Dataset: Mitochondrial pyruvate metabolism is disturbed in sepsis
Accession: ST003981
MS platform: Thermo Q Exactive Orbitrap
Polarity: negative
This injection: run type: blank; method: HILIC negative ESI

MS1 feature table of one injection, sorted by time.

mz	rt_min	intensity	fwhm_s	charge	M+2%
272.186	22.14	6.1e6	24	-	-
199.097	22.14	1.0e6	30	-	-
285.225	22.14	8.9e5	25	-	-
169.051	22.16	6.5e5	15	-	-
284.222	22.17	5.0e6	27	-	-
230.103	22.17	4.7e6	18	1	-
273.189	22.17	9.6e5	21	-	-
325.248	22.17	5.3e5	44	-	-
236.092	22.18	4.7e5	25	-	-
158.119	22.20	7.7e6	99	1	-
168.139	22.20	2.4e6	17	-	-
154.124	22.20	1.0e6	21	-	-
529.422	22.21	3.4e5	18	-	-
268.118	22.23	3.8e6	53	-	-
510.329	22.23	5.0e5	20	-	-
287.241	22.23	4.6e5	25	-	-
75.009	22.24	5.2e6	67	-	-
273.181	22.24	6.8e5	23	-	-
213.169	22.24	3.4e5	40	-	-
220.097	22.25	3.6e5	61	-	-
269.121	22.26	5.1e5	31	-	-
119.025	22.27	3.7e5	164	-	-
286.238	22.28	2.5e6	31	-	-
314.232	22.28	3.6e5	22	-	-
196.061	22.29	4.4e6	15	-	-
185.082	22.29	3.4e6	58	-	-
125.061	22.29	2.6e6	53	-	-
227.176	22.30	1.7e6	31	-	-
174.113	22.30	1.4e6	33	-	-
231.171	22.30	5.4e5	23	-	-
201.124	22.32	1.6e6	18	-	-
197.065	22.32	4.3e5	14	-	-
192.103	22.32	3.8e5	58	-	-
224.129	22.33	4.9e6	57	1	-
255.134	22.34	9.1e5	16	-	-
401.337	22.37	4.2e5	33	-	-
169.051	22.38	7.1e5	6	-	-
142.087	22.39	4.0e6	30	-	-
226.108	22.39	1.7e6	59	-	-
212.979	22.41	6.9e5	14	-	-
168.989	22.42	1.2e6	14	-	-
237.160	22.42	1.0e6	20	-	-
143.091	22.42	3.4e5	26	-	-
286.128	22.46	9.0e5	90	-	-
240.124	22.47	5.4e6	84	1	-
283.165	22.47	5.9e5	22	-	-
214.127	22.47	3.5e5	13	-	-
254.085	22.48	9.4e5	21	-	-
319.141	22.49	4.5e5	14	-	-
75.009	22.50	4.8e6	16	-	-
213.124	22.50	2.9e6	17	-	-
99.009	22.50	1.2e6	20	-	-
274.202	22.51	1.4e6	39	1	-
314.269	22.51	9.1e5	16	-	-
311.196	22.53	3.2e5	46	-	-
153.056	22.54	2.4e6	159	-	-
266.139	22.54	1.6e6	28	-	-
283.118	22.54	1.2e6	17	-	-
281.222	22.54	4.6e5	106	-	-
357.274	22.54	4.1e5	31	-	-
155.108	22.55	4.5e5	47	-	-
314.123	22.55	3.5e5	46	-	-
255.171	22.59	5.1e5	44	-	-
257.186	22.59	4.9e5	41	-	-
201.077	22.60	1.4e6	37	-	-
209.118	22.60	9.3e5	25	-	-
269.186	22.61	4.2e5	65	-	-
209.166	22.64	9.0e6	23	1	-
352.157	22.66	1.4e6	58	-	-
212.137	22.67	1.0e6	24	-	-
299.160	22.67	4.1e5	29	-	-
238.072	22.67	3.5e5	16	-	-
271.246	22.68	1.1e6	28	-	-
209.129	22.68	7.4e5	22	-	-
356.206	22.69	9.3e5	25	-	-
270.243	22.72	6.5e6	29	-	-
131.035	22.72	6.0e6	631	-	-
185.129	22.72	1.5e6	21	-	-
260.149	22.73	8.8e6	17	1	-
229.163	22.73	2.2e6	33	-	-
99.009	22.73	1.0e6	10	-	-
271.056	22.73	6.5e5	15	-	-
264.123	22.75	1.5e6	19	-	-
270.080	22.75	4.9e5	13	-	-
86.061	22.77	4.8e5	44	-	-
207.066	22.78	3.2e5	206	-	-
278.115	22.80	2.1e6	17	-	-
178.087	22.80	1.2e6	21	-	-
280.112	22.80	6.0e5	18	-	-
149.061	22.80	4.9e5	20	-	-
357.237	22.81	3.9e5	28	-	-
183.102	22.84	3.3e6	16	-	-
230.176	22.84	1.5e6	25	-	-
85.030	22.85	2.6e6	113	-	-
501.281	22.85	5.6e5	11	-	-
302.160	22.86	1.1e6	26	-	-
343.258	22.86	9.1e5	20	-	-
128.080	22.86	4.4e5	24	-	-
284.186	22.87	3.3e6	17	1	-
172.106	22.87	4.0e5	20	-	-
115.076	22.88	2.0e6	22	-	-
308.149	22.88	3.3e5	69	-	-
253.155	22.89	3.9e5	29	-	-
229.107	22.89	3.4e5	33	-	-
321.129	22.89	3.2e5	11	-	-
258.134	22.89	1.5e7	18	1	-
127.076	22.89	6.3e6	24	-	-
99.009	22.89	1.1e6	5	-	-
139.113	22.89	7.5e5	15	-	-
256.191	22.89	3.7e5	62	-	-
184.106	22.89	3.5e5	14	-	-
210.077	22.90	1.2e7	14	1	-
113.061	22.90	3.0e6	22	1	-
358.058	22.90	6.0e5	16	-	-
299.196	22.90	3.7e5	32	-	-
254.103	22.91	1.3e6	29	-	-
312.144	22.91	5.4e5	53	-	-
330.154	22.92	7.7e5	21	-	-
328.267	22.94	4.7e5	19	-	-
438.198	22.95	5.6e5	13	-	-
327.264	22.97	2.2e6	17	-	-
455.275	22.97	1.5e6	15	-	-
471.271	22.97	8.1e5	13	-	-
487.266	22.97	3.6e5	10	-	-
73.030	22.98	5.5e6	5	-	-
169.087	22.98	3.0e6	15	-	-
156.139	22.98	2.0e6	16	-	-
125.097	22.98	8.8e5	26	-	-
441.260	22.98	6.0e5	12	-	-
288.144	22.99	3.9e5	44	-	-
328.048	23.00	7.5e5	15	-	-
214.136	23.00	4.6e5	13	-	-
422.202	23.01	1.6e6	13	1	-
237.124	23.01	6.5e5	14	-	-
456.279	23.01	4.2e5	14	-	-
425.264	23.02	2.0e6	10	1	-
441.296	23.02	1.1e6	14	1	-
498.318	23.02	5.7e5	13	-	-
214.133	23.02	5.0e5	13	-	-
401.228	23.02	3.5e5	11	-	-
73.030	23.03	6.2e6	7	-	-
294.131	23.03	9.9e5	13	-	-
511.339	23.03	7.2e5	17	-	-
374.180	23.03	4.5e5	21	-	-
457.291	23.03	4.4e5	15	-	-
310.237	23.03	3.6e5	14	-	-
230.130	23.03	3.3e5	13	-	-
248.165	23.05	3.6e5	32	-	-
213.132	23.06	8.2e6	15	-	-
285.181	23.06	1.5e6	33	-	-
293.222	23.06	3.7e5	19	-	-
170.090	23.06	3.6e5	13	-	-
188.093	23.07	2.1e6	36	-	-
226.138	23.07	2.1e6	8	-	-
252.087	23.07	3.4e5	13	-	-
226.136	23.08	7.3e5	12	-	-
171.122	23.08	4.4e5	33	-	-
220.134	23.09	7.7e5	34	-	-
226.132	23.10	4.0e5	5	-	-
509.323	23.10	3.8e5	17	-	-
483.271	23.10	3.5e5	13	-	-
415.244	23.11	6.5e5	13	-	-
194.082	23.11	5.4e5	161	-	-
485.286	23.11	3.6e5	21	-	-
469.291	23.11	2.3e6	14	1	-
308.146	23.11	1.8e6	17	-	-
467.276	23.11	6.6e5	11	-	-
169.123	23.11	5.5e5	30	-	-
499.302	23.11	4.3e5	21	-	-
299.185	23.11	4.2e5	15	-	-
439.280	23.12	4.8e6	10	1	-
436.218	23.12	3.6e6	19	-	-
322.131	23.12	1.6e6	16	-	-
99.009	23.12	1.2e6	196	-	-
209.105	23.12	1.1e6	29	-	-
475.278	23.12	1.0e6	11	-	-
262.121	23.12	6.6e5	19	-	-
461.262	23.12	6.5e5	10	-	-
450.234	23.12	4.1e5	16	-	-
471.307	23.12	4.1e5	13	-	-
482.295	23.12	4.0e5	11	-	-
201.132	23.12	3.9e5	20	-	-
238.144	23.13	3.7e6	78	-	-
455.312	23.13	2.0e6	14	1	-
241.108	23.13	7.3e5	44	-	-
453.296	23.14	8.7e6	12	-	-
227.142	23.14	1.7e6	16	-	-
493.328	23.14	5.0e5	17	-	-
406.207	23.14	4.4e5	17	-	-
483.307	23.14	4.0e5	19	-	-
126.092	23.14	3.9e5	39	-	-
401.264	23.14	3.7e5	18	-	-
386.253	23.14	3.6e5	17	-	-
465.297	23.14	3.6e5	11	-	-
388.196	23.16	9.0e5	19	-	-
239.148	23.16	5.2e5	79	-	-
512.334	23.16	4.7e5	12	-	-
454.299	23.17	2.3e6	11	1	-
481.291	23.17	1.5e6	14	-	-
525.354	23.17	1.1e6	18	1	-
